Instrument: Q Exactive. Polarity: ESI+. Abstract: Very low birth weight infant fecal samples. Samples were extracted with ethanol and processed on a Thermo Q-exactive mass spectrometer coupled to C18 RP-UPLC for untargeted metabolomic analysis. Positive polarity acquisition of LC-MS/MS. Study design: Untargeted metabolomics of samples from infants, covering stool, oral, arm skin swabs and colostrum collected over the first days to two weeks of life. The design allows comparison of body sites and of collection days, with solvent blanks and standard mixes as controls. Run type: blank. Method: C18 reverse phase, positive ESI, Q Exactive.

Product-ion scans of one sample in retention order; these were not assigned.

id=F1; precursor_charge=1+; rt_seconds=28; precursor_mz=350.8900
No.,mz,relative abundance
1,50.9519,4
2,53.0149,5
3,90.9767,100
4,127.1536,7
5,149.0607,11
6,239.7600,7
7,282.9060,13

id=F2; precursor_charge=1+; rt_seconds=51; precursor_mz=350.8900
No.,mz,relative abundance
1,53.0117,5
2,90.9768,100
3,149.0595,23
4,220.9344,7
5,282.9053,12
6,300.9192,7

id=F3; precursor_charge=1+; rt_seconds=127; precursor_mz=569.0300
No.,mz,relative abundance
1,76.0976,2
2,92.0496,3
3,96.1169,2
4,108.0447,21
5,156.0115,100
6,285.0205,63
7,286.0239,9
8,324.1209,2

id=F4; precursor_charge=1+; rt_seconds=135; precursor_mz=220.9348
No.,mz,relative abundance
1,58.0656,14
2,59.0496,2
3,87.0442,4
4,90.9767,100
5,91.0545,3
6,119.0493,18
7,135.0441,2
8,161.0967,2
9,163.0392,3
10,174.9850,7
11,178.1227,16
12,197.0122,7

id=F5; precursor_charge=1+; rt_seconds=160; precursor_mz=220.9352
No.,mz,relative abundance
1,57.0704,2
2,58.0656,14
3,59.0496,4
4,87.0443,4
5,90.9767,100
6,91.0545,3
7,105.0330,2
8,109.1010,2
9,119.0492,18
10,135.0444,3
11,163.0390,7
12,174.9850,3
13,178.1227,15
14,198.0008,3

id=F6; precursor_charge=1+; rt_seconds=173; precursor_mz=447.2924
No.,mz,relative abundance
1,81.0701,3
2,91.0574,5
3,133.0646,17
4,314.6815,3
5,447.2924,100

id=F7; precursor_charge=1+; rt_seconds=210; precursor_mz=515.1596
No.,mz,relative abundance
1,143.0014,21
2,161.0120,18
3,173.0122,8
4,185.0119,25
5,203.0223,7
6,207.0329,7
7,225.0435,100
8,243.0541,53
9,251.0586,8
10,265.0746,22
11,267.0535,18
12,293.0691,9
13,395.1151,12
14,469.1534,10

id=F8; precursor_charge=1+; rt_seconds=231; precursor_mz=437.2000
No.,mz,relative abundance
1,80.9485,7
2,90.9767,14
3,123.8290,6
4,233.1200,6
5,332.9477,6
6,437.1958,100

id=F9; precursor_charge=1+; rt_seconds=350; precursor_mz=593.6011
No.,mz,relative abundance
1,61.0769,3
2,145.8709,3
3,151.8382,3
4,224.0840,4
5,309.3241,32
6,310.3093,100
7,311.3138,16
8,327.3377,18
9,374.6926,4

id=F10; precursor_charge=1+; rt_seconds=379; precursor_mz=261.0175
No.,mz,relative abundance
1,66.8960,5
2,124.0875,6
3,150.0671,6
4,152.9846,9
5,170.9953,23
6,176.0000,47
7,194.0109,100
8,195.0142,10
9,201.0777,14
10,202.0962,7
11,219.1247,7
12,238.0012,33
13,242.1378,8
14,244.1189,8

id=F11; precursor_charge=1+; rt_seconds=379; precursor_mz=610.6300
No.,mz,relative abundance
1,91.0572,9
2,104.0823,5
3,239.0970,5
4,281.2945,30
5,282.2784,90
6,283.2817,10
7,299.3055,25
8,300.2975,5
9,309.3256,32
10,310.3097,100
11,311.3135,7
12,327.3372,12
13,424.8739,6
14,565.5652,25

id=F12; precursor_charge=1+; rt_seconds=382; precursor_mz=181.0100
No.,mz,relative abundance
1,57.9353,4
2,98.9613,10
3,114.9565,3
4,116.9719,100
5,117.9810,4
6,125.9723,5
7,138.1025,3
8,139.0978,3
9,139.9879,91
10,140.0819,5
11,140.9959,16
12,141.0657,4
13,148.9620,2
14,164.0819,7

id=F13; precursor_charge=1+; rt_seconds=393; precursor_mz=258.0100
No.,mz,relative abundance
1,87.9771,100
2,90.9769,9
3,104.0083,72
4,105.0036,12
5,147.0143,16
6,148.0092,6
7,155.9644,3
8,190.0199,26

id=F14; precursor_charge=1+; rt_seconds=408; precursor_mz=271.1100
No.,mz,relative abundance
1,64.9778,3
2,90.9766,10
3,91.9292,2
4,124.0868,11
5,133.9824,4
6,135.0029,36
7,148.0871,11
8,149.0706,4
9,162.9980,32
10,184.8891,12
11,225.1099,4
12,230.0911,3
13,230.1402,100
14,231.1242,39

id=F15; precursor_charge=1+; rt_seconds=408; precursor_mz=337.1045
No.,mz,relative abundance
1,64.9778,3
2,64.9888,1
3,90.9767,13
4,117.8787,1
5,132.9872,1
6,144.0562,1
7,158.9642,6
8,172.0874,1
9,184.8890,3
10,204.7904,1
11,210.0407,1
12,226.9514,4
13,296.1517,1
14,337.1043,100

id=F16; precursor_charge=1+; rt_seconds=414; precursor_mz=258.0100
No.,mz,relative abundance
1,62.9823,3
2,80.9480,13
3,87.9771,100
4,90.9768,7
5,104.0083,72
6,105.0035,11
7,120.9871,3
8,147.0141,18
9,148.0091,5
10,155.9642,4
11,190.0199,24

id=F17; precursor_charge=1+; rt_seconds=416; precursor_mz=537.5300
No.,mz,relative abundance
1,64.9778,13
2,80.9480,5
3,87.9776,4
4,90.9770,4
5,104.0084,6
6,107.9664,4
7,162.0810,3
8,167.0559,4
9,233.0256,3
10,281.2966,23
11,282.2784,100
12,283.2830,17
13,299.0597,7
14,299.3068,22

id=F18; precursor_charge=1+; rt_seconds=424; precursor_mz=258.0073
No.,mz,relative abundance
1,80.9480,14
2,87.9771,100
3,90.9769,11
4,104.0083,69
5,105.0036,11
6,147.0141,17
7,148.0093,5
8,155.9646,3
9,190.0200,25

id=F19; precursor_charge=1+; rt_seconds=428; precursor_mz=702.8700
No.,mz,relative abundance
1,59.0497,3
2,86.8679,2
3,90.9767,51
4,158.9642,55
5,162.9974,3
6,190.9866,2
7,226.9517,100
8,362.9265,13
9,518.0679,3

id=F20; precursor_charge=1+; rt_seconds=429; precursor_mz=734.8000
No.,mz,relative abundance
1,59.0495,9
2,62.9084,3
3,90.9767,49
4,100.0353,4
5,158.9642,62
6,170.0305,4
7,226.9516,100
8,238.1846,4
9,270.8380,4
10,362.9277,8

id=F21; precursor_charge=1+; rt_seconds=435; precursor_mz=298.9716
No.,mz,relative abundance
1,87.0442,2
2,87.9770,16
3,89.0598,7
4,90.9767,34
5,104.0083,10
6,133.0864,3
7,135.0030,3
8,147.0144,2
9,162.9978,100
10,164.0016,4
11,184.8889,19
12,190.0200,7
13,230.9857,9

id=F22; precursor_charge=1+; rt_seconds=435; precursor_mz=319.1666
No.,mz,relative abundance
1,64.9778,3
2,68.9935,2
3,80.9482,3
4,82.9451,21
5,87.9766,2
6,90.9767,4
7,112.0793,1
8,182.8947,3
9,184.8897,15
10,189.0266,2
11,225.9165,2
12,241.9395,2
13,319.1665,100

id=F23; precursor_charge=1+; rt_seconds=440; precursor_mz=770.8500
No.,mz,relative abundance
1,61.9497,3
2,64.9778,3
3,72.8979,3
4,84.9861,3
5,90.9766,53
6,104.0277,4
7,121.0555,4
8,158.9645,58
9,226.9516,100
10,362.9265,18
11,559.5071,4

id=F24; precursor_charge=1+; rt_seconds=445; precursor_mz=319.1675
No.,mz,relative abundance
1,52.0431,1
2,64.9777,2
3,80.9481,2
4,82.9452,12
5,87.9773,1
6,90.9767,6
7,182.8937,2
8,184.8891,16
9,241.7437,2
10,309.9805,2
11,319.1664,100

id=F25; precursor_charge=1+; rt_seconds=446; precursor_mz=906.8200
No.,mz,relative abundance
1,54.0253,5
2,90.9767,28
3,91.0574,8
4,100.0416,6
5,158.9644,41
6,225.0407,6
7,226.9517,100
8,276.0374,7
9,362.9261,14
10,870.6647,10

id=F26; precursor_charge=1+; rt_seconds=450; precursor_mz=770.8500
No.,mz,relative abundance
1,54.9786,3
2,90.9767,52
3,148.9055,3
4,158.9643,53
5,204.0397,4
6,226.9518,100
7,299.8557,4
8,362.9270,22
9,430.9168,5

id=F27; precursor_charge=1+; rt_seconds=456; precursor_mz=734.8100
No.,mz,relative abundance
1,50.9058,2
2,59.0497,5
3,90.9768,51
4,158.9647,49
5,178.9446,4
6,180.9072,3
7,226.9517,100
8,350.3532,3
9,362.9273,6
10,414.8871,4

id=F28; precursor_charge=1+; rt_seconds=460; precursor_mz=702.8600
No.,mz,relative abundance
1,90.9767,46
2,158.9643,55
3,226.9518,100
4,227.9552,5
5,294.9385,5
6,362.9272,14

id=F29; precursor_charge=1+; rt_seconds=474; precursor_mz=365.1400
No.,mz,relative abundance
1,55.0170,5
2,57.0703,6
3,90.9767,31
4,91.9226,6
5,272.8772,44
6,365.1361,100
